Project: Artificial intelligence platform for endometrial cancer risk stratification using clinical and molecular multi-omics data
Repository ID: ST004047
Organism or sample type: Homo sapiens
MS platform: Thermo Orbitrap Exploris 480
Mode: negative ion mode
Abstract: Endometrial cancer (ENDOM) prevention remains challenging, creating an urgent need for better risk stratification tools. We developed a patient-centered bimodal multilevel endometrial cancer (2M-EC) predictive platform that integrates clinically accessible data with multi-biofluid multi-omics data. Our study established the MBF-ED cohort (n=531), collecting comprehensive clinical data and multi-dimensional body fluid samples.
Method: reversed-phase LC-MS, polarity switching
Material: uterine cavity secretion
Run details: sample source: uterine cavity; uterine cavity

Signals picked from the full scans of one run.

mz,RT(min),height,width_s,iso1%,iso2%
671.458,8.32,2.8e6,4,48,-
271.228,8.32,2.4e6,3,19,-
726.447,8.32,1.6e6,4,39,-
554.289,8.32,1.4e6,3,-,-
329.249,8.32,1.2e6,5,-,-
504.274,8.32,1.0e6,3,-,-
477.320,8.32,8.3e5,6,-,-
375.254,8.32,7.6e5,5,-,-
611.272,8.32,7.0e5,3,-,-
263.628,8.32,6.9e5,6,-,-
438.262,8.33,3.6e6,4,23,-
112.986,8.33,2.2e6,9,-,-
317.212,8.33,2.0e6,4,22,-
305.173,8.33,1.8e6,3,-,-
333.153,8.33,1.8e6,11,-,-
335.220,8.33,1.7e6,3,-,-
308.148,8.33,1.1e6,3,-,-
387.254,8.33,6.9e5,15,-,-
645.459,8.33,6.5e5,3,-,-
299.223,8.33,5.7e5,3,-,-
257.212,8.33,5.2e5,3,-,-
239.144,8.34,4.8e6,5,16,-
566.346,8.34,1.5e6,4,-,-
492.310,8.34,1.5e6,4,26,-
682.421,8.34,1.5e6,4,37,-
710.469,8.34,1.1e6,3,44,-
291.158,8.34,8.3e5,4,-,-
255.196,8.34,7.6e5,3,-,-
343.228,8.34,7.5e5,6,-,-
148.970,8.34,6.0e5,13,-,-
283.138,8.34,5.9e5,7,-,-
389.309,8.34,5.5e5,11,-,-
617.403,8.35,2.2e6,4,38,48
317.190,8.35,1.8e6,4,-,-
627.432,8.35,1.7e6,3,39,-
71.273,8.35,1.2e6,4,-,-
840.575,8.35,9.5e5,15,-,-
484.366,8.35,6.9e5,3,-,-
601.433,8.35,5.9e5,4,-,-
293.212,8.36,4.3e6,5,23,-
290.179,8.36,3.7e6,5,13,-
223.985,8.36,1.1e6,10,-,-
283.228,8.36,7.9e5,26,-,-
243.953,8.36,7.5e5,8,-,-
347.161,8.36,6.7e5,5,-,-
309.184,8.38,4.2e6,5,15,-
590.346,8.38,2.8e6,3,34,-
607.336,8.38,2.7e6,3,33,-
305.249,8.38,2.5e6,3,-,-
231.187,8.38,2.1e6,3,-,-
337.238,8.38,1.6e6,21,-,-
638.394,8.38,1.4e6,4,41,-
580.318,8.38,1.3e6,3,-,-
666.443,8.38,1.1e6,3,-,-
903.590,8.38,9.5e5,3,-,-
521.348,8.38,7.0e5,9,-,-
380.257,8.39,5.1e6,5,20,-
628.362,8.39,2.9e6,3,34,-
434.267,8.39,2.1e6,7,22,-
319.264,8.39,2.0e6,5,25,-
669.418,8.39,1.8e6,4,32,-
363.254,8.39,1.8e6,13,27,-
859.563,8.39,1.3e6,3,41,-
178.859,8.39,1.1e6,35,-,-
583.406,8.39,6.8e5,3,-,-
208.849,8.39,6.7e5,31,-,-
385.237,8.39,5.4e5,7,-,-
760.489,8.40,1.4e6,3,42,-
573.377,8.40,1.3e6,5,34,-
407.280,8.40,9.4e5,11,-,-
242.080,8.40,6.2e5,5,-,-
530.302,8.41,4.5e6,5,-,-
558.324,8.41,3.8e6,5,-,-
815.537,8.41,2.1e6,4,48,-
1050.680,8.41,1.8e6,3,-,-
636.349,8.41,1.7e6,4,34,-
594.368,8.41,1.5e6,5,31,-
495.273,8.41,1.4e6,4,-,-
320.133,8.41,6.9e5,4,-,-
622.334,8.41,5.4e5,3,-,-
121.029,8.42,3.5e6,62,-,-
553.395,8.42,3.3e6,4,-,-
237.186,8.42,2.4e6,3,-,-
625.391,8.42,1.9e6,3,43,-
622.417,8.42,1.1e6,3,-,-
337.215,8.42,6.1e5,9,-,-
465.322,8.42,5.9e5,21,-,-
464.278,8.43,4.5e6,4,24,-
269.212,8.43,4.0e6,5,21,-
771.511,8.43,3.9e6,4,42,-
379.216,8.43,2.1e6,11,-,-
714.508,8.43,1.6e6,5,46,-
550.342,8.43,1.4e6,4,-,-
398.266,8.43,9.1e5,4,-,-
385.260,8.43,7.8e5,4,-,-
335.199,8.43,7.8e5,3,-,-
529.351,8.43,7.8e5,4,-,-
497.348,8.43,7.6e5,6,-,-
194.883,8.43,7.5e5,23,-,-
320.231,8.43,5.8e5,4,-,-
